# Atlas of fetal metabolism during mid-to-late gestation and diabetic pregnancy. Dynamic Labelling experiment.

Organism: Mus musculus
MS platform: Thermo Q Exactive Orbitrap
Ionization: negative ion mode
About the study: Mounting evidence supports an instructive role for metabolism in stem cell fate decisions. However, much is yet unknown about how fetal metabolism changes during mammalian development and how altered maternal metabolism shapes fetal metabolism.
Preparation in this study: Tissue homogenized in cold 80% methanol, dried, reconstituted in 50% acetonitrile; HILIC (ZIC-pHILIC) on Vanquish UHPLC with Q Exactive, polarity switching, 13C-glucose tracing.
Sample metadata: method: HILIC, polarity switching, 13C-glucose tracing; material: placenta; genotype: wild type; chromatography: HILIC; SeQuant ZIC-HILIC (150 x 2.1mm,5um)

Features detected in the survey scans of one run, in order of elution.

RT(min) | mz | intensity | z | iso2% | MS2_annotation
3.15 | 204.0654 | 7.1e5 | 1 | - |
3.20 | 189.0326 | 4.4e5 | 1 | 5 |
3.26 | 94.9792 | 1.4e6 | - | - |
3.31 | 212.0011 | 4.6e6 | 1 | 4 |
3.31 | 111.0186 | 8.7e5 | 1 | - |
3.36 | 134.0458 | 4.1e5 | - | - |
3.36 | 87.0073 | 3.7e5 | 1 | - |
3.58 | 110.9743 | 7.7e5 | - | - |
3.58 | 89.0229 | 7.5e5 | - | - |
3.63 | 218.1023 | 2.3e6 | 1 | - |
3.63 | 189.0028 | 6.1e5 | 1 | - |
3.63 | 117.0179 | 3.1e5 | 1 | - |
3.68 | 166.0167 | 6.7e6 | 1 | 4 |
3.74 | 130.0495 | 2.7e5 | 1 | - |
3.79 | 92.0330 | 1.5e6 | - | - |
3.79 | 196.0272 | 5.7e5 | 1 | - |
3.79 | 258.9201 | 2.4e5 | - | - |
3.84 | 181.0493 | 1.6e6 | 1 | - |
3.84 | 82.9527 | 1.2e6 | - | - |
3.84 | 84.9498 | 3.7e5 | - | - |
3.84 | 112.0501 | 2.5e5 | - | - |
3.84 | 190.0708 | 2.5e5 | 1 | - |
3.90 | 178.0165 | 4.5e5 | - | - |
3.96 | 111.0185 | 4.3e5 | - | - |
3.96 | 243.0611 | 2.4e5 | - | - |
4.01 | 92.0330 | 1.9e7 | - | - |
4.01 | 89.0197 | 1.1e6 | - | - |
4.07 | 89.0229 | 1.6e8 | 1 | 1 |
4.07 | 187.0406 | 2.0e7 | 1 | 2 |
4.07 | 186.0442 | 5.0e6 | 1 | 32 |
4.07 | 164.0702 | 3.9e6 | 1 | - |
4.07 | 190.0506 | 3.6e6 | 1 | - | C10H8NO3-
4.07 | 221.0110 | 1.3e6 | 1 | - |
4.07 | 103.0386 | 9.1e5 | - | - |
4.07 | 189.0542 | 7.7e5 | - | - |
4.07 | 115.0191 | 3.7e5 | - | - |
4.07 | 224.0218 | 3.0e5 | - | - |
4.07 | 147.0437 | 2.9e5 | 1 | - |
4.12 | 89.0200 | 1.2e6 | - | - |
4.12 | 270.9745 | 1.0e6 | - | - |
4.12 | 87.0074 | 6.4e5 | - | - |
4.12 | 89.0188 | 4.3e5 | - | - |
4.12 | 269.9781 | 2.5e5 | - | - |
4.12 | 89.0179 | 2.5e5 | - | - |
4.17 | 89.0205 | 8.5e5 | - | - |
4.17 | 288.9850 | 2.7e5 | 1 | - |
4.17 | 89.0274 | 2.7e5 | - | - |
4.28 | 135.0297 | 1.6e6 | 1 | - |
4.33 | 193.0704 | 8.6e5 | 1 | - |
4.33 | 142.0858 | 2.5e5 | 1 | - |
4.39 | 152.0008 | 6.6e6 | 1 | 4 |
4.39 | 217.0818 | 7.1e5 | 1 | 11 |
4.55 | 130.0858 | 1.8e7 | 1 | - |
4.64 | 128.0339 | 1.3e7 | 1 | - |
4.64 | 160.0601 | 1.3e6 | 1 | - |
4.64 | 111.0186 | 5.8e5 | 1 | - |
4.70 | 267.0726 | 4.6e6 | 1 | 1 |
4.70 | 184.0966 | 1.5e6 | 1 | - |
4.70 | 159.0760 | 4.1e5 | - | - |
4.80 | 116.0702 | 1.3e7 | 1 | - |
4.80 | 169.0969 | 1.8e6 | 1 | - |
4.80 | 178.0707 | 1.7e6 | 1 | - |
4.86 | 148.0423 | 7.0e6 | 1 | 4 |
4.86 | 146.0444 | 4.3e6 | 1 | 1 |
4.86 | 124.9899 | 7.7e5 | - | - |
4.86 | 187.0711 | 4.3e5 | 1 | - |
4.86 | 74.0233 | 3.3e5 | - | - |
4.86 | 102.0546 | 2.9e5 | 1 | - |
4.91 | 116.0339 | 6.5e5 | 1 | - |
4.91 | 189.0867 | 2.7e5 | 1 | - |
4.97 | 189.0391 | 1.2e6 | 1 | - |
4.97 | 173.0805 | 4.7e5 | 1 | - |
4.97 | 142.9971 | 3.6e5 | - | - |
4.97 | 173.0077 | 3.0e5 | 1 | - |
5.01 | 203.0813 | 4.3e6 | 1 | - |
5.01 | 124.9900 | 3.8e6 | 1 | 4 |
5.07 | 225.0633 | 3.2e5 | 1 | - |
5.12 | 137.0342 | 3.1e5 | - | - |
5.18 | 163.0599 | 1.0e6 | 1 | - |
5.23 | 129.0179 | 4.5e6 | 1 | 1 |
5.23 | 191.0185 | 2.9e6 | 1 | 1 |
5.23 | 372.9694 | 9.1e5 | 1 | 5 |
5.29 | 294.9924 | 7.0e5 | 1 | 3 |
5.34 | 151.0247 | 3.3e6 | 1 | 6 |
5.40 | 166.0530 | 4.1e6 | - | - |
5.40 | 243.0613 | 1.2e6 | 1 | 2 |
5.40 | 172.9566 | 4.0e5 | - | - |
5.40 | 171.0649 | 3.8e5 | 1 | - |
5.40 | 122.9743 | 3.1e5 | - | - |
5.40 | 146.0809 | 2.8e5 | 1 | - |
5.45 | 152.9944 | 9.1e5 | 1 | - |
5.45 | 154.9460 | 2.8e5 | - | - |
5.45 | 173.0554 | 2.5e5 | 1 | - |
5.51 | 116.0702 | 8.1e6 | 1 | - |
5.67 | 105.0179 | 3.3e5 | - | - |
5.78 | 282.0836 | 9.1e5 | 1 | - | Guanosine, C10H13N5O5 [M-H]-
5.78 | 254.0330 | 2.9e5 | 1 | - |
5.84 | 114.0546 | 5.0e6 | 1 | - |
5.84 | 300.0385 | 1.6e6 | 1 | 4 |
5.84 | 226.0380 | 5.9e5 | 1 | 5 |
5.84 | 196.0273 | 5.5e5 | - | - |
5.84 | 226.9953 | 5.4e5 | 1 | 33 |
5.84 | 151.0598 | 3.8e5 | 1 | - |
5.84 | 170.9955 | 3.7e5 | 1 | - |
5.84 | 212.0223 | 3.5e5 | - | - |
5.84 | 202.0474 | 3.2e5 | - | - |
5.84 | 88.0390 | 3.0e5 | - | - |
5.84 | 168.0765 | 3.0e5 | 1 | - |
5.89 | 270.0646 | 4.1e5 | 1 | 4 |
5.89 | 383.1213 | 3.8e5 | - | - |
5.89 | 166.0166 | 3.3e5 | - | - |
5.89 | 391.1532 | 3.3e5 | 1 | - |
5.95 | 180.0653 | 6.0e6 | 1 | - |
5.95 | 101.0230 | 3.1e6 | - | - |
5.95 | 341.1706 | 9.6e5 | 1 | - |
5.95 | 187.1075 | 3.3e5 | 1 | - |
5.95 | 295.0832 | 2.6e5 | - | - |
6.05 | 101.0230 | 9.6e6 | - | - |
6.05 | 225.0369 | 2.3e5 | - | - |
6.10 | 94.9792 | 2.5e6 | - | - |
6.10 | 169.0969 | 1.0e6 | 1 | - |
6.15 | 173.0079 | 3.7e6 | 1 | 1 |
6.15 | 103.0022 | 2.9e5 | - | - |
6.15 | 584.3380 | 2.7e5 | 1 | 7 |
6.15 | 163.0234 | 2.7e5 | - | - |
6.20 | 101.0230 | 1.1e7 | 1 | 1 |
6.20 | 222.0973 | 3.8e6 | 1 | 1 |
6.20 | 262.1288 | 2.5e6 | 1 | 1 |
6.20 | 111.0186 | 1.1e6 | 1 | - |
6.20 | 164.0373 | 1.1e6 | - | - |
6.20 | 287.0512 | 9.9e5 | 1 | - |
6.20 | 73.0281 | 9.7e5 | 1 | - |
6.20 | 160.0965 | 7.5e5 | 1 | - |
6.20 | 544.3068 | 6.3e5 | 1 | 6 |
6.20 | 83.0124 | 4.8e5 | 1 | - |
6.20 | 80.9154 | 4.0e5 | - | - |
6.20 | 78.9175 | 3.2e5 | - | - |
6.20 | 71.0124 | 3.2e5 | - | - |
6.20 | 423.2335 | 2.7e5 | 1 | - |
6.20 | 542.3275 | 2.5e5 | 1 | - |
6.24 | 173.0918 | 2.8e6 | 1 | - |
6.24 | 158.1173 | 2.3e6 | 1 | - |
6.24 | 99.0437 | 6.2e5 | 1 | - |
6.29 | 142.9972 | 1.7e6 | 1 | - |
6.29 | 144.1016 | 3.1e5 | 1 | - |
6.29 | 518.2832 | 2.8e5 | - | - |
6.34 | 279.0520 | 5.0e6 | 1 | - |
6.34 | 146.0808 | 2.9e6 | 1 | - |
6.34 | 196.0733 | 1.9e6 | 1 | 31 |
6.34 | 278.0556 | 1.3e6 | - | - |
6.34 | 323.0780 | 6.8e5 | 1 | - |
6.34 | 102.0546 | 2.9e5 | - | - |
6.39 | 135.0284 | 2.5e7 | 1 | 1 |
6.39 | 167.0197 | 2.0e7 | 1 | - |
6.39 | 325.0936 | 1.0e6 | 1 | - |
6.39 | 211.0001 | 8.6e5 | 1 | - |
6.39 | 75.0073 | 4.6e5 | - | - |
6.39 | 335.0491 | 4.4e5 | - | - |
6.39 | 149.0441 | 2.9e5 | - | - |
6.39 | 324.0975 | 2.6e5 | - | - |
6.39 | 168.0170 | 2.5e5 | - | - |
6.39 | 194.0941 | 2.5e5 | - | - |
6.44 | 245.0423 | 5.5e6 | 1 | 3 |
6.44 | 226.9954 | 5.0e6 | 1 | 32 |
6.44 | 217.0473 | 1.4e6 | - | - |
6.44 | 165.0391 | 1.2e6 | - | - |
6.44 | 246.0562 | 1.0e6 | 1 | 43 |
6.44 | 174.0395 | 9.3e5 | 1 | - |
6.44 | 239.0026 | 8.4e5 | - | - |
6.44 | 99.0074 | 8.3e5 | - | - |
6.44 | 208.9847 | 6.2e5 | 1 | 31 |
6.44 | 196.0638 | 5.5e5 | 1 | - |
6.44 | 219.0444 | 4.8e5 | - | - |
6.44 | 197.8067 | 4.6e5 | - | - |
6.44 | 226.0113 | 4.0e5 | 1 | 33 |
6.44 | 117.0179 | 3.8e5 | - | - |
6.44 | 195.8097 | 3.5e5 | - | - |
6.44 | 96.9683 | 3.0e5 | - | - |
6.44 | 226.0380 | 2.6e5 | - | - |
6.44 | 198.9531 | 2.5e5 | - | - |
6.50 | 157.0354 | 2.8e6 | 1 | - |
6.50 | 129.0180 | 2.4e6 | 1 | - |
6.50 | 145.0128 | 2.1e6 | 1 | - |
6.50 | 300.0385 | 7.8e5 | - | - |
6.50 | 111.0074 | 6.6e5 | 1 | - |
6.50 | 208.9335 | 6.5e5 | - | - |
6.50 | 258.9202 | 5.9e5 | - | - |
6.50 | 92.9266 | 5.5e5 | - | - |
6.50 | 312.9075 | 4.4e5 | - | - |
6.50 | 114.0295 | 4.1e5 | - | - |
6.50 | 276.9307 | 4.1e5 | - | - |
6.50 | 87.0073 | 4.0e5 | - | - |
6.50 | 94.9237 | 4.0e5 | - | - |
6.50 | 285.0447 | 3.8e5 | - | - |
6.50 | 232.9236 | 2.8e5 | - | - |
6.50 | 210.9306 | 2.5e5 | - | - |
6.50 | 102.0183 | 2.3e5 | - | - |
6.56 | 181.0705 | 1.1e6 | 1 | - |
6.56 | 139.9831 | 5.9e5 | - | - |
6.66 | 181.0276 | 7.0e5 | - | - |
6.71 | 242.0331 | 3.5e6 | 1 | 4 |
6.71 | 280.1029 | 3.0e6 | 1 | 2 |
6.71 | 160.0601 | 1.2e6 | 1 | 14 |
6.71 | 250.0923 | 1.2e6 | 1 | - |
6.71 | 286.1231 | 4.7e5 | - | - |
6.71 | 189.0028 | 2.8e5 | - | - |
6.77 | 308.0977 | 3.0e7 | 1 | 2 |
6.77 | 118.0496 | 8.9e6 | 1 | - |
6.77 | 617.2024 | 2.7e6 | 1 | - |
6.77 | 87.0073 | 1.6e6 | 1 | - |
6.77 | 290.0874 | 1.4e6 | 1 | - |
6.77 | 170.0445 | 1.0e6 | 1 | - |
6.77 | 298.1134 | 7.5e5 | 1 | - |
6.77 | 639.1843 | 5.3e5 | - | - |
6.77 | 449.1374 | 4.5e5 | - | - |
6.77 | 170.9955 | 3.9e5 | - | - |
6.77 | 259.0903 | 3.3e5 | - | - |
6.77 | 306.0993 | 3.3e5 | - | - |
6.77 | 519.1843 | 2.7e5 | 1 | - |
6.77 | 500.1240 | 2.6e5 | - | - |
6.77 | 74.0233 | 2.6e5 | - | - |
6.77 | 139.0056 | 2.6e5 | - | - |
6.77 | 220.0815 | 2.4e5 | - | - |
6.77 | 330.0796 | 2.3e5 | - | - |
6.77 | 490.0479 | 2.3e5 | - | - |
6.82 | 195.0497 | 5.8e7 | 1 | 1 |
6.82 | 399.0935 | 2.5e6 | - | - |
6.82 | 299.0237 | 1.1e6 | - | - |
6.82 | 512.1406 | 1.1e6 | - | - |
6.82 | 496.1461 | 1.1e6 | 1 | - |
6.82 | 177.0391 | 1.0e6 | - | - |
6.82 | 377.0008 | 5.9e5 | - | - |
6.82 | 443.1197 | 5.3e5 | - | - |
6.82 | 119.0335 | 4.6e5 | - | - |
6.82 | 322.0940 | 3.6e5 | - | - |
6.82 | 395.0622 | 3.3e5 | - | - |
6.82 | 298.0276 | 2.8e5 | - | - |
6.82 | 388.1239 | 2.7e5 | - | - |
6.82 | 495.1496 | 2.6e5 | - | - |
6.87 | 383.0988 | 7.6e6 | 1 | 4 |
6.87 | 382.1025 | 2.0e6 | - | - |
6.87 | 389.1190 | 1.2e6 | 1 | - |
6.87 | 211.0002 | 4.2e5 | - | - |
6.87 | 195.0571 | 3.8e5 | - | - |
6.87 | 361.0059 | 3.2e5 | - | - |
6.87 | 195.0410 | 3.2e5 | - | - |
6.92 | 154.0608 | 2.0e7 | 1 | - |
6.92 | 124.0057 | 1.7e7 | - | - |
6.92 | 331.0708 | 4.3e6 | 1 | 4 |
6.92 | 165.0391 | 2.3e6 | 1 | - |
6.92 | 288.1193 | 1.0e6 | 1 | - |
6.92 | 272.0881 | 9.5e5 | - | - |
6.92 | 353.0881 | 5.9e5 | 1 | - |
6.92 | 283.0289 | 5.3e5 | - | - |
6.92 | 427.1246 | 5.2e5 | 1 | - |
6.92 | 553.1868 | 3.6e5 | - | - |
6.92 | 316.1145 | 3.2e5 | - | - |
6.92 | 137.0341 | 3.0e5 | - | - |
6.92 | 110.0710 | 2.5e5 | - | - |
6.97 | 367.1038 | 1.0e7 | 1 | 5 |
6.97 | 215.0316 | 3.8e6 | 1 | 32 |
6.97 | 373.1240 | 3.3e6 | 1 | 4 |
6.97 | 366.1075 | 2.7e6 | - | - |
6.97 | 242.0788 | 1.3e6 | 1 | - |
6.97 | 113.0230 | 1.2e6 | 1 | - |
6.97 | 179.0548 | 1.1e6 | 1 | - |
6.97 | 547.1668 | 7.4e5 | 1 | - |
6.97 | 372.1289 | 7.1e5 | - | - |
6.97 | 221.0517 | 6.2e5 | - | - |
6.97 | 85.0281 | 5.6e5 | - | - |
6.97 | 71.0124 | 4.9e5 | - | - |
6.97 | 231.0974 | 4.6e5 | - | - |
6.97 | 328.1156 | 3.8e5 | 1 | - |
6.97 | 370.1136 | 3.4e5 | - | - |
6.97 | 397.0778 | 2.7e5 | 1 | - |
6.97 | 379.1443 | 2.7e5 | - | - |
6.97 | 143.0336 | 2.4e5 | - | - |
6.97 | 256.0487 | 2.4e5 | - | - |
6.97 | 92.0330 | 2.3e5 | - | - |
7.03 | 130.0495 | 1.4e6 | 1 | - |
7.03 | 433.1118 | 9.9e5 | 1 | - |
7.03 | 436.1111 | 2.4e5 | - | - |
7.03 | 327.0855 | 2.3e5 | - | - |
7.08 | 256.0946 | 2.8e6 | 1 | - |
7.08 | 304.0698 | 5.9e5 | 1 | - |
7.08 | 294.0280 | 5.6e5 | - | - |
7.08 | 316.0333 | 3.9e5 | - | - |
7.13 | 124.0059 | 3.4e8 | 1 | 5 |
7.13 | 88.0389 | 1.3e7 | 1 | - |
7.13 | 125.0092 | 7.2e6 | - | - |
7.13 | 249.0210 | 6.4e6 | 1 | 9 |
7.13 | 381.1088 | 5.2e6 | 1 | - |
7.13 | 79.9555 | 2.5e6 | - | - |
7.13 | 125.0053 | 2.2e6 | - | - |
7.13 | 499.0496 | 1.3e6 | 1 | 19 |
7.13 | 106.9794 | 6.9e5 | - | - |
7.13 | 374.0355 | 5.4e5 | - | - |
7.13 | 226.0474 | 5.2e5 | - | - |
7.13 | 624.0640 | 4.5e5 | 1 | 22 |
7.13 | 91.0490 | 4.1e5 | - | - |
7.13 | 749.0779 | 3.9e5 | - | - |
7.13 | 631.1383 | 3.4e5 | 1 | - |
7.13 | 874.0925 | 3.4e5 | 1 | 41 |
7.13 | 335.0941 | 3.2e5 | - | - |
7.18 | 171.0051 | 1.1e7 | 1 | - |
7.18 | 94.9792 | 2.6e6 | - | - |
7.18 | 318.0948 | 2.4e6 | 1 | 2 |
7.18 | 197.0208 | 2.1e6 | 1 | - |
7.18 | 130.0607 | 1.3e6 | - | - |
7.18 | 307.1137 | 9.5e5 | - | - |
7.18 | 125.0029 | 8.6e5 | - | - |
7.18 | 432.1276 | 8.0e5 | 1 | - |
7.18 | 387.1636 | 5.5e5 | - | - |
7.18 | 152.9944 | 4.0e5 | - | - |
7.18 | 506.1228 | 3.9e5 | 1 | - |
7.18 | 353.0950 | 3.9e5 | - | - |
7.18 | 187.0711 | 2.9e5 | - | - |
7.18 | 630.1184 | 2.6e5 | - | - |
7.18 | 123.9969 | 2.3e5 | - | - |
7.18 | 78.9576 | 2.3e5 | - | - |
7.23 | 88.0389 | 1.1e7 | 1 | 1 |
7.23 | 363.0727 | 6.5e6 | 1 | 4 |
7.23 | 300.0384 | 2.4e6 | 1 | 4 |
7.23 | 125.0163 | 1.7e6 | 1 | - |
7.23 | 362.0764 | 1.6e6 | - | - |
7.23 | 369.0927 | 9.5e5 | - | - |
7.23 | 98.0055 | 4.9e5 | - | - |
7.23 | 664.1126 | 2.7e5 | - | - |
7.23 | 228.0800 | 2.5e5 | - | - |
7.23 | 173.0443 | 2.4e5 | - | - |
7.28 | 175.0234 | 8.9e7 | 1 | 1 |
7.28 | 145.0604 | 1.5e7 | 1 | - |
7.28 | 359.0414 | 9.3e6 | 1 | 3 |
7.28 | 115.0022 | 8.7e6 | 1 | - |
7.28 | 358.0451 | 2.3e6 | - | - |
7.28 | 127.0498 | 1.7e6 | 1 | - |
7.28 | 174.0156 | 1.5e6 | - | - |
7.28 | 87.0073 | 1.2e6 | - | - |
7.28 | 112.0502 | 1.2e6 | 1 | - |
7.28 | 270.0645 | 9.7e5 | - | - |
7.28 | 351.0556 | 4.7e5 | - | - |
7.28 | 150.0216 | 4.2e5 | - | - |
7.28 | 375.0363 | 3.3e5 | - | - |
7.28 | 241.0108 | 3.2e5 | - | - |
7.28 | 108.0110 | 2.9e5 | - | - |
7.33 | 379.0675 | 2.6e6 | 1 | - |
7.33 | 271.0032 | 1.1e6 | - | - |
7.33 | 131.0447 | 9.8e5 | 1 | - |
7.33 | 196.0531 | 9.4e5 | - | - |
7.33 | 378.0712 | 7.0e5 | - | - |
7.33 | 165.0179 | 5.4e5 | - | - |
7.33 | 121.0281 | 4.6e5 | - | - |
7.33 | 382.1020 | 4.1e5 | - | - |
7.33 | 399.0935 | 3.2e5 | - | - |
7.33 | 371.0815 | 2.9e5 | - | - |
7.33 | 113.0342 | 2.9e5 | - | - |
7.33 | 367.0505 | 2.5e5 | 1 | - |
7.33 | 172.9565 | 2.3e5 | - | - |
7.39 | 346.0546 | 1.2e7 | 1 | 2 |
7.39 | 471.0687 | 1.8e6 | 1 | - |
7.39 | 196.0272 | 3.6e5 | - | - |
7.39 | 522.0860 | 2.9e5 | - | - |
7.39 | 299.0236 | 2.5e5 | - | - |
7.39 | 266.0873 | 2.3e5 | - | - |
7.39 | 493.0506 | 2.3e5 | - | - |
7.44 | 376.1001 | 1.1e6 | 1 | - |
7.44 | 787.1141 | 4.9e5 | - | - |
7.49 | 662.0997 | 4.1e6 | 1 | - |
7.49 | 540.0519 | 4.1e6 | 1 | 4 |
7.49 | 449.1068 | 7.0e5 | 1 | - |
7.49 | 167.0423 | 2.7e5 | - | - |
7.55 | 949.1663 | 3.8e5 | 1 | - |
7.60 | 286.0593 | 5.2e7 | 1 | 4 |
7.60 | 166.0166 | 1.6e7 | 1 | 14 |
7.60 | 324.0925 | 1.4e7 | 1 | 2 |
7.60 | 611.1589 | 1.3e7 | 1 | 7 |
7.60 | 292.0795 | 7.9e6 | 1 | 4 |
7.60 | 573.1256 | 2.8e6 | 1 | 7 |
7.60 | 617.1790 | 1.9e6 | 1 | 6 |
7.60 | 116.0339 | 8.4e5 | 1 | - |
7.60 | 579.1457 | 8.3e5 | 1 | - |
7.60 | 289.0692 | 7.3e5 | 1 | - |
7.60 | 236.0765 | 6.4e5 | 1 | - |
7.60 | 291.0760 | 6.1e5 | - | - |
7.60 | 595.1076 | 4.7e5 | 1 | - |
7.60 | 649.1925 | 4.3e5 | 1 | - |
7.60 | 860.1924 | 3.5e5 | - | - |
7.60 | 308.0412 | 3.5e5 | 1 | - |
7.60 | 619.1450 | 3.3e5 | 1 | - |
7.60 | 186.0394 | 3.1e5 | 1 | - |
7.60 | 306.0825 | 2.5e5 | 1 | - |
7.65 | 633.1205 | 6.1e5 | 1 | - |
7.65 | 593.1466 | 3.3e5 | 1 | - |
7.65 | 671.1538 | 2.7e5 | - | - |
7.65 | 412.0303 | 2.3e5 | - | - |
7.70 | 188.0552 | 2.4e6 | 1 | - |
7.70 | 306.0754 | 1.0e6 | 1 | 3 |
7.70 | 161.0441 | 7.2e5 | - | - |
7.70 | 231.0612 | 6.0e5 | 1 | - |
7.70 | 87.0073 | 5.4e5 | - | - |
